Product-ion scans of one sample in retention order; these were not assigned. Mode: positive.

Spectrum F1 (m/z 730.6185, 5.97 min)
125.000 25, 184.073 999, 185.076 241, 712.575 60, 728.255 29

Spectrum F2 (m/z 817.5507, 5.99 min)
184.072 178, 645.481 120, 734.567 23, 769.472 130, 806.564 999, 807.565 45, 808.575 51, 809.580 42, 810.580 23

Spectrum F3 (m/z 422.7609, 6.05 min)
86.096 23, 125.001 23, 163.013 30, 295.193 46, 367.193 999, 372.259 20, 419.259 49, 422.760 347

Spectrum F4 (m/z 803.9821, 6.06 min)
184.073 625, 185.076 64, 603.521 41, 621.481 54, 745.473 58, 758.578 29, 782.563 949, 783.566 999, 784.567 426

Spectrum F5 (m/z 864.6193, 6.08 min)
184.073 101, 522.522 21, 540.532 49, 806.564 999, 846.632 30, 864.622 305

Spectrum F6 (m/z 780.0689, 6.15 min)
184.073 378, 185.076 53, 575.501 22, 597.484 84, 721.474 116, 758.567 616, 759.569 999, 760.572 509

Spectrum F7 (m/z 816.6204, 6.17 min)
184.073 123, 758.565 999, 816.615 230

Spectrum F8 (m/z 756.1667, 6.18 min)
184.073 999, 185.075 82

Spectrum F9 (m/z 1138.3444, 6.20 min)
184.072 104, 758.565 999, 759.569 872, 760.571 249

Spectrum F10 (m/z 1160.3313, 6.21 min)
184.071 77, 597.483 48, 598.490 29, 720.544 34, 721.469 39, 745.478 41, 758.567 581, 759.559 49, 759.587 32, 760.590 28
770.573 24, 780.548 999, 781.549 243, 782.555 286, 804.544 460, 1160.326 799

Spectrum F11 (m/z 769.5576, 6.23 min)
184.072 379, 185.076 33, 575.498 35, 597.484 98, 600.500 29, 721.477 133, 751.553 27, 758.564 999, 759.568 45, 760.573 20
761.575 28

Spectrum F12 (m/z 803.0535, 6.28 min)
86.094 15, 184.074 216, 185.078 22, 478.333 36, 502.308 22, 502.332 78, 504.337 74, 526.324 38, 742.573 50, 758.578 23
763.445 79, 784.594 103, 785.585 189, 797.536 35, 803.049 999

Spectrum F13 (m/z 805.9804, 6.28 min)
184.072 633, 185.076 57, 601.517 22, 623.499 60, 747.488 50, 747.555 65, 747.583 60, 784.578 763, 785.582 999, 786.586 362

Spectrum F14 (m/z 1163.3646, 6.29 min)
184.072 68, 758.563 402, 759.567 49, 760.570 20, 784.577 999, 785.598 22

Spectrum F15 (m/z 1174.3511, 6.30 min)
184.073 144, 597.506 36, 721.476 59, 746.553 124, 746.577 204, 747.488 108, 747.590 40, 758.562 286, 758.608 20, 759.554 101
780.540 409, 781.545 31, 782.543 36, 784.585 999, 784.641 20, 785.545 112, 785.571 120, 785.608 82, 786.591 51, 806.567 711

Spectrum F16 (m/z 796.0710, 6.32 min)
184.072 641, 185.074 28, 502.321 20, 601.520 31, 623.499 134, 624.497 100, 747.491 170, 748.488 117, 784.579 999, 785.586 866
790.569 84, 796.070 308

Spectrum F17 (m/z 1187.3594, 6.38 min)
184.074 55, 623.494 31, 747.485 46, 772.581 215, 782.558 21, 784.580 999, 785.578 47, 806.560 980, 807.567 21, 808.578 41
1187.345 544

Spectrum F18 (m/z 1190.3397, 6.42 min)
184.074 82, 742.570 32, 753.599 52, 766.569 305, 772.576 33, 784.571 227, 785.590 134, 786.563 28, 786.588 37, 788.557 159
792.575 19, 793.586 19, 796.546 45, 796.577 33, 796.602 37, 806.564 212, 807.546 52, 807.589 32, 808.577 162, 809.563 33
809.601 41, 810.588 40, 811.607 135, 812.573 23, 830.564 206, 830.624 27, 831.586 35, 1190.336 999

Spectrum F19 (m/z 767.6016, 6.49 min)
184.073 999, 185.077 197, 339.289 34, 340.293 30, 527.331 39, 625.517 44, 626.520 750, 765.111 34

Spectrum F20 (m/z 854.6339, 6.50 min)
184.073 134, 767.569 65, 796.580 999, 854.625 638

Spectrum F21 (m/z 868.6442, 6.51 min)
184.073 103, 768.585 49, 810.596 999, 868.648 309

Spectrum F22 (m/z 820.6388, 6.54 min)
184.074 383, 185.076 78, 186.077 28, 761.585 146, 762.588 999, 782.563 22

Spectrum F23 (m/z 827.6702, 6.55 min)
184.073 164, 185.077 21, 744.588 24, 768.581 69, 769.588 999

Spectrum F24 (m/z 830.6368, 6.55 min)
184.072 544, 185.077 49, 219.173 99, 220.174 47, 483.372 26, 602.513 72, 614.557 44, 647.496 63, 689.507 79, 743.568 204
757.492 39, 771.467 83, 772.582 999, 785.581 64, 785.634 22, 813.550 262

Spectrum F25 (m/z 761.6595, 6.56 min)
86.099 45, 125.000 106, 184.072 999, 184.856 47, 184.962 66, 185.075 408, 496.338 34, 497.341 45, 505.345 20, 578.519 28
759.147 198

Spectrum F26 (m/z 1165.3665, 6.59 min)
184.073 90, 760.580 999, 761.572 33, 810.591 554, 1165.354 142

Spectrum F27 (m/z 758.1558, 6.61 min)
125.000 28, 184.073 999, 185.075 54, 739.607 22

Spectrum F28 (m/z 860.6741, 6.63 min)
184.072 525, 760.575 999, 761.582 174, 800.523 32, 816.538 22

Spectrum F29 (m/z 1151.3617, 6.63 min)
184.073 68, 599.503 37, 723.486 66, 758.607 20, 760.581 869, 761.587 51, 782.563 999, 783.559 30, 1151.352 431

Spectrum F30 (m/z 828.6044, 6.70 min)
184.073 140, 769.506 7, 770.600 173, 772.581 11, 786.593 10, 810.602 6, 811.602 6, 828.609 999

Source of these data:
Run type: pooled QC
Title: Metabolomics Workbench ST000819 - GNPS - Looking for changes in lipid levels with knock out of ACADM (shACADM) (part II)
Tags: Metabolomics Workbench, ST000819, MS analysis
